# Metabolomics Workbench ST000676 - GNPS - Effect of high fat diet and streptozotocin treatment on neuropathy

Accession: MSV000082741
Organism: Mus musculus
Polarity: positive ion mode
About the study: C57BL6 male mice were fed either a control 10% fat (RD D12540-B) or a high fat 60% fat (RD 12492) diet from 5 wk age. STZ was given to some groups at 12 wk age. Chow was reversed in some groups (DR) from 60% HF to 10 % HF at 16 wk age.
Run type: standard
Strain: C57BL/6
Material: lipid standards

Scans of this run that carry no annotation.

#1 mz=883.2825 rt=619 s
  [577.8148,11]
  [578.8193,146]
  [579.8254,146]
  [580.8287,82]
  [581.8342,34]
  [610.8715,70]
  [611.8807,67]
  [612.8867,45]
  [613.8860,17]
  [883.2764,1000]

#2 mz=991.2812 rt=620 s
  [355.0705,131]
  [356.0705,64]
  [357.0670,68]
  [371.1048,218]
  [373.1010,57]
  [429.0883,77]
  [445.1227,91]
  [446.1198,86]
  [931.6434,56]
  [991.2861,1000]

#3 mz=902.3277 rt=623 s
  [596.8585,45]
  [597.8645,500]
  [598.8685,48]
  [612.8873,23]
  [613.8932,297]
  [614.8972,23]
  [902.3262,1000]

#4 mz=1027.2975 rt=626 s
  [281.0507,75]
  [341.0177,61]
  [355.0699,223]
  [356.0699,72]
  [371.1006,263]
  [372.1007,89]
  [429.0887,117]
  [445.1197,135]
  [446.1221,53]
  [1027.2941,1000]

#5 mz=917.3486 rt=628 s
  [610.9276,31]
  [611.8811,214]
  [612.8857,738]
  [613.8922,596]
  [614.8982,164]
  [914.4217,43]
  [917.3471,1000]

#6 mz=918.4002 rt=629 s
  [611.9186,79]
  [612.8854,415]
  [613.8912,1000]
  [614.8989,507]
  [615.5251,95]
  [615.8959,158]
  [915.4269,69]

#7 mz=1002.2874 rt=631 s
  [102.1278,740]
  [920.2908,1000]
  [1002.2901,759]

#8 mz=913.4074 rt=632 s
  [607.8530,105]
  [608.8607,898]
  [609.8672,1000]
  [610.8728,895]
  [611.8798,650]
  [612.8858,403]
  [613.8919,180]

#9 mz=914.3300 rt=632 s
  [608.8615,69]
  [609.8671,460]
  [610.8740,479]
  [611.8795,419]
  [612.8861,280]
  [613.8923,129]
  [614.8920,21]
  [914.3281,1000]

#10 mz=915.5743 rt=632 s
  [609.8690,143]
  [610.8728,886]
  [611.8790,1000]
  [612.8853,786]
  [613.8916,384]
  [614.8941,65]

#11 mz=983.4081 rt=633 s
  [88.1125,82]
  [923.2510,16]
  [923.3162,219]
  [924.2896,29]
  [924.3163,45]
  [924.3732,17]
  [925.3067,86]
  [925.3416,27]
  [947.5145,15]
  [983.3971,1000]

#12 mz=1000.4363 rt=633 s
  [100.1133,17]
  [102.1278,53]
  [918.2798,162]
  [919.2789,11]
  [919.6169,8]
  [922.2952,29]
  [922.3309,13]
  [956.2380,13]
  [965.6819,15]
  [1000.4321,1000]

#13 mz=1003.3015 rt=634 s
  [102.1280,52]
  [918.2883,56]
  [921.2938,1000]
  [1003.2960,861]

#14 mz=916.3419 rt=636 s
  [610.8710,42]
  [611.8801,366]
  [612.8867,336]
  [613.8922,139]
  [614.8961,16]
  [916.3409,1000]

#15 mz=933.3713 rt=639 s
  [611.8807,11]
  [612.8868,119]
  [613.8931,70]
  [627.9070,19]
  [628.9148,254]
  [629.9221,131]
  [630.9214,13]
  [933.3771,1000]

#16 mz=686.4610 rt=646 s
  [149.0225,377]
  [167.0337,90]
  [205.0864,108]
  [261.1443,52]
  [279.1595,385]
  [391.2847,1000]
  [408.3158,58]

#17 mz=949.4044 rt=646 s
  [612.8844,123]
  [613.8934,74]
  [643.9388,18]
  [644.9411,281]
  [645.9499,139]
  [949.4053,1000]

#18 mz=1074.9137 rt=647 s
  [505.2577,13]
  [505.2800,13]
  [757.5522,45]
  [997.7955,255]
  [1009.8305,20]
  [1027.8424,224]
  [1039.8438,15]
  [1057.8723,12]
  [1057.8977,34]
  [1074.9097,1000]

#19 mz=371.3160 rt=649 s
  [59.0617,152]
  [111.0431,102]
  [129.0537,339]
  [147.0654,102]
  [166.9507,273]
  [241.1779,87]
  [259.1902,108]
  [266.9861,130]
  [268.9764,1000]
  [371.3145,614]

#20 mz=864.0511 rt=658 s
  [221.0513,49]
  [579.5394,1000]
  [744.6192,91]
  [762.6319,92]
  [828.6954,191]
  [846.8271,290]

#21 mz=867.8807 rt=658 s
  [253.2536,50]
  [579.5348,814]
  [580.5389,1000]
  [581.9279,52]
  [582.1207,68]
  [582.4843,47]
  [865.0584,47]

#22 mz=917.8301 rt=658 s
  [69.0460,106]
  [612.8892,44]
  [613.8953,250]
  [614.8963,18]
  [827.6431,16]
  [917.8275,1000]

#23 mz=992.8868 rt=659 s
  [102.0914,1000]
  [144.1015,439]
  [144.1384,87]
  [579.5416,123]
  [871.7778,170]
  [872.7596,100]
  [872.7975,152]
  [932.7819,296]
  [950.7959,81]
  [992.8725,408]

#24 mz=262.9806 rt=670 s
  [101.0076,50]
  [102.9683,39]
  [104.9921,400]
  [143.0355,37]
  [143.0534,63]
  [162.0042,78]
  [180.9776,81]
  [203.0781,63]
  [203.1135,45]
  [262.9813,1000]

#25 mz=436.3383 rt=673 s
  [88.1120,145]
  [149.0214,316]
  [217.0587,149]
  [261.0414,202]
  [377.1283,764]
  [391.2919,275]
  [395.0970,320]
  [419.3189,327]
  [419.3678,105]
  [436.3444,1000]

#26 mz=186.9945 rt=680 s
  [88.0213,62]
  [104.9922,1000]
  [127.9565,154]
  [145.0963,114]
  [145.9637,59]
  [169.0840,43]
  [169.9651,222]
  [186.9935,574]

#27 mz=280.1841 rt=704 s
  [121.0281,48]
  [149.0230,1000]
  [150.0262,981]
  [205.0855,61]
  [206.0892,154]

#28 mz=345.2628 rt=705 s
  [104.9927,205]
  [262.9804,1000]
  [285.1653,550]
  [304.1517,142]
  [309.2427,142]
  [327.2510,98]
  [328.0112,139]
  [328.0843,772]
  [328.2054,109]
  [329.0063,192]

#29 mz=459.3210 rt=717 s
  [69.0462,234]
  [88.1125,48]
  [301.1400,1000]
  [327.0650,41]
  [391.2820,55]
  [398.9129,42]
  [398.9610,61]
  [442.3185,94]
  [459.3267,688]

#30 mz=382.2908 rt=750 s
  [102.1276,1000]
  [103.1306,615]
  [104.1342,111]
  [301.1397,558]
